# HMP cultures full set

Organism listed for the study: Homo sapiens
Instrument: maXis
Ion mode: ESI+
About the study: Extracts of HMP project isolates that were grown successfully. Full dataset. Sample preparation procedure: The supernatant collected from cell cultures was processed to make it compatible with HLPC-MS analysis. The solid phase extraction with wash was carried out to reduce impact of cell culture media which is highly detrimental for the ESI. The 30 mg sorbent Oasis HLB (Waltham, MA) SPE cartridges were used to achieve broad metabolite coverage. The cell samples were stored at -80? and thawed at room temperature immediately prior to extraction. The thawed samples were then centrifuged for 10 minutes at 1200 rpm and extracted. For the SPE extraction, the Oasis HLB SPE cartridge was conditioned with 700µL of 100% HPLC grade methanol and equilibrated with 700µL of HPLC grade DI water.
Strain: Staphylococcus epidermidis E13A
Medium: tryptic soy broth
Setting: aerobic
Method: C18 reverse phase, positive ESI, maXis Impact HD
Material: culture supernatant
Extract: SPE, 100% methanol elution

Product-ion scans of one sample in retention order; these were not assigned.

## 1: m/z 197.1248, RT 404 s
84.0738/8
100.0637/8
101.0725/8
112.0210/9
120.0760/12
128.1036/7
169.1284/18
181.1232/6
191.1181/6
197.1244/100

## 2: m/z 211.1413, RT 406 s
86.0883/22
98.0523/8
98.0711/5
114.0856/19
125.9657/6
135.0817/3
165.1205/6
211.1401/100

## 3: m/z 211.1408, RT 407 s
86.0880/17
126.0653/5
138.1152/9
152.9245/4
154.0677/7
155.0738/5
164.0905/5
166.1172/4
183.1353/5
211.1420/100

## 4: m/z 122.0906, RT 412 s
103.9456/5
105.0626/100
106.0654/16
122.0935/33

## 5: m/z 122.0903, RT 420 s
103.0431/10
105.0627/100
106.8186/5
122.0908/15

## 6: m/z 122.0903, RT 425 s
77.0288/6
81.0229/7
105.0633/100
122.0911/6

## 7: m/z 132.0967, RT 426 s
86.0897/100
87.9977/11
97.0025/6
103.0486/5
111.0135/24
115.9533/8
128.0327/12
132.0956/22

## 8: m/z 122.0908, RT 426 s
79.0466/32
105.0629/100
122.0908/8

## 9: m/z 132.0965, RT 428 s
74.9287/6
86.0880/100
99.0043/9
109.0104/7
115.9576/20
116.9633/5
132.0942/13

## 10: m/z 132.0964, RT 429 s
86.0885/100
97.0017/8
111.0161/11
115.9585/12
116.0642/14
118.0187/12
132.0992/38

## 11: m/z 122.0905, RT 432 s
91.0444/5
105.0630/100
112.0319/5
119.0091/11
122.0917/39

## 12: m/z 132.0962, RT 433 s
86.0887/100
87.0913/8
97.0031/22
97.9993/17
111.0143/12
115.9581/9
116.0698/12
117.9531/7
120.0220/9
132.0979/63

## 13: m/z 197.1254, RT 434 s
84.0337/8
103.0438/7
121.0212/7
124.1009/10
125.1090/8
130.0813/6
141.1517/7
154.0688/6
169.1098/9
197.1274/100

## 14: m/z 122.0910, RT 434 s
79.0469/12
105.0630/100
106.0638/23
122.0927/24

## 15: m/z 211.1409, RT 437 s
82.9372/5
86.0897/5
98.0366/5
129.0949/5
170.0366/5
171.1893/6
172.9613/5
183.1444/10
183.9187/5
211.1418/100

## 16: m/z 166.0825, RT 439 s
102.9534/5
103.0439/19
120.0743/100
121.0722/6
124.0766/7
139.1127/7
147.0722/4
149.0581/11
150.0611/8
166.0824/23

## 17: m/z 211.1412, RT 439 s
86.0866/7
87.0908/4
114.0874/11
127.0796/7
135.1077/6
183.1457/6
211.1415/100

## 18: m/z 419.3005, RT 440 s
84.0730/49
85.0934/11
103.0298/12
203.0972/11
207.2031/10
284.0868/14
299.2548/38
301.1158/100
302.1201/11
313.2711/16

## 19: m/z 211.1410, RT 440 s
86.0853/19
98.0530/12
138.1173/10
153.0408/4
154.0663/9
185.1623/6
202.0976/4
211.1399/100

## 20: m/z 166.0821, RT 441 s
93.0630/6
120.0743/100
121.0809/9
124.0807/18
125.9566/9
142.0439/5
149.0545/15
166.0811/28

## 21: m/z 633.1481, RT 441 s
151.0307/3
208.0310/4
210.0221/4
223.0652/3
225.0370/5
267.0003/7
357.0694/5
372.0937/5
373.0962/4
633.1465/100

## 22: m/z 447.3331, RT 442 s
81.0619/42
84.0713/62
85.0602/17
95.0749/43
142.0685/21
226.0464/23
299.2507/23
301.1159/100
303.1224/22
359.0301/20

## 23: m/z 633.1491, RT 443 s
91.0501/8
203.0473/7
225.0345/9
225.0695/7
251.9914/8
286.1791/8
372.0921/7
431.1289/6
631.4392/9
633.1495/100

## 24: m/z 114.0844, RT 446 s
74.9239/26
89.9938/28
109.0024/10
114.0856/100

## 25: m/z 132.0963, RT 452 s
86.0886/100
87.0923/19
90.0471/16
97.0013/23
100.0053/16
106.0099/21
109.0149/12
115.9596/14
121.9604/13
132.0963/16

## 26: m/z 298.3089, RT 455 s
111.1156/9
118.0599/8
142.9439/5
165.0825/9
215.1965/6
251.9071/5
272.9059/6
283.1989/11
298.3062/100

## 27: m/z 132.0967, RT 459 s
74.9221/6
86.0876/100
87.0924/4
87.9953/6
97.0045/5
97.1312/8
98.0002/9
103.0493/5
116.0623/5
132.0967/26

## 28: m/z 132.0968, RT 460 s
86.0889/100
87.0913/7
88.9956/8
100.0077/8
104.0646/9
106.0075/20
107.0045/11
132.0975/38

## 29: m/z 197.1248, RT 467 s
84.0695/8
97.0491/7
98.0534/16
113.0639/7
120.0572/15
120.0721/16
147.1056/7
169.1170/7
180.1075/12
197.1249/100

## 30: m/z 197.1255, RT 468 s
120.0703/11
123.0764/10
147.1125/7
153.0506/11
169.0728/8
197.1254/100

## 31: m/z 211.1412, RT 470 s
86.0875/5
98.0520/15
137.0558/7
153.0505/3
155.1491/5
211.1400/100

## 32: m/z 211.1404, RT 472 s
86.0887/18
87.0880/3
114.0867/4
115.0440/5
135.1073/7
138.1089/9
166.1169/3
183.1629/9
211.1427/100

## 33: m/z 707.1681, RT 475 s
225.0388/3
225.0624/4
227.0407/3
287.0074/3
300.0695/3
356.0674/3
371.1018/6
372.1019/3
373.0946/6
707.1635/100

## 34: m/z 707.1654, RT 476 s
269.9740/4
297.0856/4
299.0576/5
355.0729/5
357.0623/4
371.0957/5
372.1080/5
373.0943/8
446.1205/4
707.1628/100

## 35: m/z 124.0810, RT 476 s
79.0447/10
106.0650/7
107.0635/8
107.9606/4
124.0797/100

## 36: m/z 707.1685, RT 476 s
162.9016/13
167.0845/9
226.0373/10
268.0782/10
331.9020/11
356.0777/11
357.0638/11
419.9943/11
447.1181/10
707.1691/100

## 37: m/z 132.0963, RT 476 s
86.0885/100
88.0321/6
97.0011/12
106.0140/8
116.0668/5
132.0946/15

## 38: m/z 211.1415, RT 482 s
86.0933/8
110.0600/11
114.0564/8
136.0592/7
136.1249/6
153.0606/11
183.1371/7
185.1595/6
211.1401/100

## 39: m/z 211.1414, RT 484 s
86.0890/6
87.0906/14
123.0858/4
127.0802/4
138.1264/7
150.0545/2
154.0686/10
211.1413/100

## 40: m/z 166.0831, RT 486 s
98.0912/5
120.0491/6
120.0749/100
121.0798/10
131.0460/5
139.1141/5
142.9619/7
166.0847/45

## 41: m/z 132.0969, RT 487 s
86.0899/100
87.9293/8
87.9947/10
111.0134/23
113.9544/13
118.9617/10
132.0949/54

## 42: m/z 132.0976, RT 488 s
86.0896/100
87.0932/7
88.0012/10
96.9988/8
103.0505/14
106.0057/10
115.9550/6
116.0696/12
121.0139/8
132.0974/40

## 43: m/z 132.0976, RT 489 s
86.0897/100
87.0948/8
97.0025/9
97.9999/6
111.0152/13
115.9569/6
116.0559/7
116.9675/5
132.0963/17

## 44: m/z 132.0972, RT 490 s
86.0890/100
87.0917/8
88.0362/7
96.9962/10
97.9998/12
100.0091/9
100.9965/9
106.0104/10
117.9593/8
132.1007/70

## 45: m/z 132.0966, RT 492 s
86.0887/100
87.9983/8
88.0309/5
90.0285/6
97.0044/5
110.0130/7
132.0993/25

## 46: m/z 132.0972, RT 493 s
86.0894/100
87.0878/6
88.9954/9
101.0044/6
107.0064/6
111.0160/12
115.9600/6
116.0649/11
120.0190/11
132.0975/47

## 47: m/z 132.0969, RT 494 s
74.9261/11
86.0892/100
88.0002/9
97.0023/19
106.0086/9
114.9409/8
115.9584/7
116.0647/7
132.0981/30

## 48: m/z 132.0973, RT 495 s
86.0916/100
112.0080/15
115.9588/7
116.9643/8
132.0957/83

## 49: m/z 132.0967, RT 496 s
86.0890/100
97.0111/8
98.0008/10
100.0042/7
106.0089/21
106.0584/10
109.0098/13
132.0968/80

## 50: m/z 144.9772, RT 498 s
103.9496/5
118.0587/9
119.9709/5
121.9592/100
122.9631/5
123.9579/16
126.0875/6
144.9807/23

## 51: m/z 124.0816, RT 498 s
106.0667/8
124.0816/100

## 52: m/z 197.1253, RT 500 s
95.0782/8
98.0522/11
114.0881/8
120.0738/21
123.0865/8
137.1268/10
152.0580/7
153.0660/7
169.1266/10
197.1275/100

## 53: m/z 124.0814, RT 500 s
83.0537/23
104.0518/8
124.0796/100

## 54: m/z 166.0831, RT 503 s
83.0521/5
103.0446/7
107.0421/6
120.0756/100
122.1108/6
124.0825/38
125.0593/5
139.1236/4
148.0834/4

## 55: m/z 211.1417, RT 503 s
83.0781/4
86.0882/14
98.0543/4
125.0431/5
136.1205/6
154.0739/7
155.0647/4
166.1236/6
168.1304/5
211.1420/100

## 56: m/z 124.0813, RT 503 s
83.0538/6
106.0657/10
124.0820/100

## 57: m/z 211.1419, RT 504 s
86.0903/31
97.0593/15
110.0628/12
111.0958/12
114.0866/17
135.1133/16
137.0708/14
183.1391/17
208.0615/13
211.1405/100

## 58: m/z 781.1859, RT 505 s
223.0638/11
225.0398/7
299.0602/10
300.0641/9
355.0740/8
371.0979/14
372.1009/8
446.1205/7
447.1204/5
781.1869/100

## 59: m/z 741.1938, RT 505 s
149.0396/20
167.0497/33
225.0447/19
239.0926/16
299.0616/100
300.0677/26
355.0662/19
359.0196/22
415.0388/17
430.0929/19

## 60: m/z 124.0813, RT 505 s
83.0588/6
104.0490/5
124.0816/100

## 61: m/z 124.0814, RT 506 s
106.0642/4
124.0807/100

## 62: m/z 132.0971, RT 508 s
86.0880/100
103.0475/6
106.0031/11
107.0050/9
121.9586/9
132.0967/30

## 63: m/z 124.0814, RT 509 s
105.0252/6
124.0819/100

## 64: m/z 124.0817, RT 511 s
83.0508/8
124.0827/100

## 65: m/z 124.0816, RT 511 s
82.9352/3
83.0480/10
104.0512/7
106.0636/9
124.0823/100

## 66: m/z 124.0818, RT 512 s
83.0531/13
124.0822/100

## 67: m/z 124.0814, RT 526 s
83.0493/5
106.0657/8
124.0819/100

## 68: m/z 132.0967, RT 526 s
86.0896/100
87.0942/10
90.0485/10
98.0001/8
106.0095/5
121.9611/6
123.9492/6
132.0983/46

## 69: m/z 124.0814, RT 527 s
83.0554/4
84.0313/2
106.0681/2
121.0606/4
124.0812/100

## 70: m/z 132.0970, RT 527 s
86.0684/6
86.0884/100
87.9974/15
88.9907/8
101.0360/8
106.0079/14
111.0172/21
120.0187/8
123.9495/7
132.0974/28

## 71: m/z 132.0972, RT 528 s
86.0890/100
100.0084/7
111.0173/6
112.0123/8
120.0194/8
121.0178/6
132.0980/38

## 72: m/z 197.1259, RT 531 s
81.0622/8
84.0379/9
98.0547/7
129.1007/16
130.0902/10
152.1125/12
157.0704/11
169.1223/10
181.0986/11
197.1258/100

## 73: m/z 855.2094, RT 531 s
285.0121/11
299.0649/13
300.0616/10
355.0719/19
356.0770/14
371.1014/24
372.1056/14
373.1009/18
446.1204/13
855.2040/100

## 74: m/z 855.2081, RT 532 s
223.0601/20
225.0406/13
285.0064/13
299.0564/15
355.0704/21
357.0676/14
371.1005/21
372.1012/14
373.0953/13
855.2054/100

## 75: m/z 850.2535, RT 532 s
223.0614/32
225.0391/27
283.0281/26
285.0128/49
299.0593/91
355.0689/57
359.0381/26
371.1018/100
429.0895/28
445.1195/32

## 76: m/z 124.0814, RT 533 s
83.0535/8
105.0639/4
106.0668/8
124.0819/100

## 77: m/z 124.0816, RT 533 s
83.0466/4
106.0679/3
124.0809/100

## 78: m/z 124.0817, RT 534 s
80.0517/6
96.0753/5
106.0649/4
124.0801/100

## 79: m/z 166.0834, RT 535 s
83.0510/9
103.0426/5
120.0757/100
124.0808/30
126.0567/5
139.1165/6
148.0708/9
150.0609/13

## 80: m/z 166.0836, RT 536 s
83.0558/7
93.0624/8
103.0444/12
120.0467/6
120.0753/100
121.0782/17
124.0808/26
138.0892/8
147.0123/8
149.0556/7

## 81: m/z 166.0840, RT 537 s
79.0468/9
83.0406/4
84.0375/14
93.0647/8
103.0551/7
120.0761/100
124.0839/36
139.1165/7
149.0495/6

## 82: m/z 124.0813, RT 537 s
83.0559/5
106.0678/7
124.0818/100

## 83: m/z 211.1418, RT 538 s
81.0591/6
82.9355/4
86.0884/11
136.1189/7
153.1643/7
164.1462/6
165.0477/4
167.0613/5
168.1264/6
211.1429/100

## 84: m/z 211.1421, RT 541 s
86.0866/28
98.0600/6
114.0838/14
122.0866/9
136.1121/5
155.0808/7
166.1118/5
168.0731/5
170.1824/5
211.1416/100

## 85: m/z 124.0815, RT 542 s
80.0478/4
83.0507/11
107.0538/5
124.0820/100

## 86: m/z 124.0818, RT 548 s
83.0546/6
106.0688/3
124.0820/100

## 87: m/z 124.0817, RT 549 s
82.0593/5
83.0538/5
124.0807/100

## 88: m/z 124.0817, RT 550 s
83.0547/3
106.0703/7
107.0549/2
122.0876/2
124.0809/100

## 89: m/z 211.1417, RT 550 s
81.0261/7
86.0877/16
98.0505/11
109.0988/7
110.0902/6
130.9363/8
140.0663/5
152.0272/6
154.0694/7
211.1419/100

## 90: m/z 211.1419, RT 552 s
86.0897/19
98.0441/5
114.0662/5
137.0875/6
141.0881/5
150.1069/5
154.0705/8
171.1134/8
193.1682/5
211.1434/100

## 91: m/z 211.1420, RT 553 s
86.0873/9
121.0961/8
124.0344/6
140.1308/7
151.0842/6
154.0712/6
181.1523/7
183.1462/10
195.1068/5
211.1420/100

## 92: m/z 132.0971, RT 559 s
86.0895/100
88.0300/5
90.0473/8
97.0016/8
103.0471/11
109.0133/5
111.0144/5
112.0144/5
132.0979/32

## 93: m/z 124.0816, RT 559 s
106.0682/3
124.0820/100

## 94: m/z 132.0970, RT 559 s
86.0892/100
87.0922/8
87.9956/5
106.0082/9
110.0096/9
121.9602/8
132.0945/28

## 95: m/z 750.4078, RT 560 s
271.0671/4
317.0407/4
331.1495/6
471.1471/4
693.3478/11
695.3555/6
709.3810/100
710.3862/33
711.3788/44
712.3823/14

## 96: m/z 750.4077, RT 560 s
219.0917/7
473.1473/4
693.3488/7
695.3480/6
709.3814/100
710.3849/38
711.3840/37
712.3848/17
750.4061/4

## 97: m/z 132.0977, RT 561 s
86.0886/100
97.0022/5
97.9980/7
106.0066/7
121.9636/7
132.0938/13

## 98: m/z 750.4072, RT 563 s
219.0923/5
471.1466/5
693.3427/10
709.3811/100
710.3849/39
711.3806/40
712.3886/12

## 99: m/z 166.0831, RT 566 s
103.0526/5
107.0432/6
120.0745/100
121.0740/13
121.8668/6
124.0815/36
131.0469/7
139.0814/6
148.0653/6
149.0535/9

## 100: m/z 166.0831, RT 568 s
83.0518/5
103.0481/6
107.0470/16
120.0753/100
120.1487/5
121.0827/14
124.0784/14
131.0407/5
139.1189/7
166.0866/28

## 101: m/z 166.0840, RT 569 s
79.0500/9
92.0405/9
102.0397/11
120.0765/100
124.0829/35
125.0651/8
139.1205/11
149.0535/6
149.0675/8
149.1030/6

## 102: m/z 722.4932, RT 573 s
327.0792/21
383.1401/12
439.2031/23
495.2661/59
496.2722/28
607.3965/24
663.4529/55
664.4585/21
685.4337/100
686.4344/37

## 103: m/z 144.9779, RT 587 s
121.9610/100
123.9600/13
131.9555/13
144.9797/18

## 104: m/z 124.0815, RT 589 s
122.9646/2
123.0869/10
123.9590/12
124.0359/4
124.0814/100

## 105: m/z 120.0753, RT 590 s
93.0654/6
103.0499/25
105.0641/20
117.0512/6
120.0765/100

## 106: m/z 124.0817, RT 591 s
78.0293/2
105.0586/2
106.0659/11
124.0823/100

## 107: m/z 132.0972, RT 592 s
86.0646/5
86.0882/100
105.9981/6
109.0124/6
117.9513/5
120.0136/5
121.9612/20
132.0960/68

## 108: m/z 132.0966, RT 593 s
86.0890/100
87.0963/8
98.0016/7
106.0088/11
109.0108/9
114.0492/6
121.9624/14
132.0970/62

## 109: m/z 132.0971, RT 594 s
86.0883/100
88.0027/13
121.9570/15
124.9561/6
132.0952/28

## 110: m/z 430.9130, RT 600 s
90.9698/33
158.9609/33
184.8801/7
226.9504/100

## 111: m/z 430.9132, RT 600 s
84.0737/4
90.9706/55
101.1038/4
158.9593/38
160.9614/6
226.9498/100
227.9490/11

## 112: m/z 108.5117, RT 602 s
85.9997/5
86.9970/100
87.9977/19
88.9979/7
96.0020/89
97.0035/39
99.0066/6
99.9437/6
105.0076/24
106.0088/41

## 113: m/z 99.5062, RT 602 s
78.9903/7
86.9977/15
87.9967/35
88.9949/5
92.9402/4
96.0026/18
97.0028/100
98.0005/16

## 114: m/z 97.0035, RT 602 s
77.9907/21
86.9981/100
94.0015/12
95.0063/9
97.0027/8

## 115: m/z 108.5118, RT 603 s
77.9908/6
85.9994/7
86.9972/100
95.0047/8
96.0029/78
97.0038/13
105.0081/9
106.0099/7

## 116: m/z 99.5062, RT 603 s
86.9964/31
87.9970/27
90.9409/6
96.0026/30
97.0027/100
98.0016/15

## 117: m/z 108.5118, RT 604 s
77.9912/10
85.9992/10
86.9971/100
95.0047/14
96.0030/89
105.0083/11

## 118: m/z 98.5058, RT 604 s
77.9909/8
78.9956/5
86.9967/100
87.9981/34
90.9384/10
92.9435/6
95.0071/12
95.9114/5
96.0020/83
97.0026/90
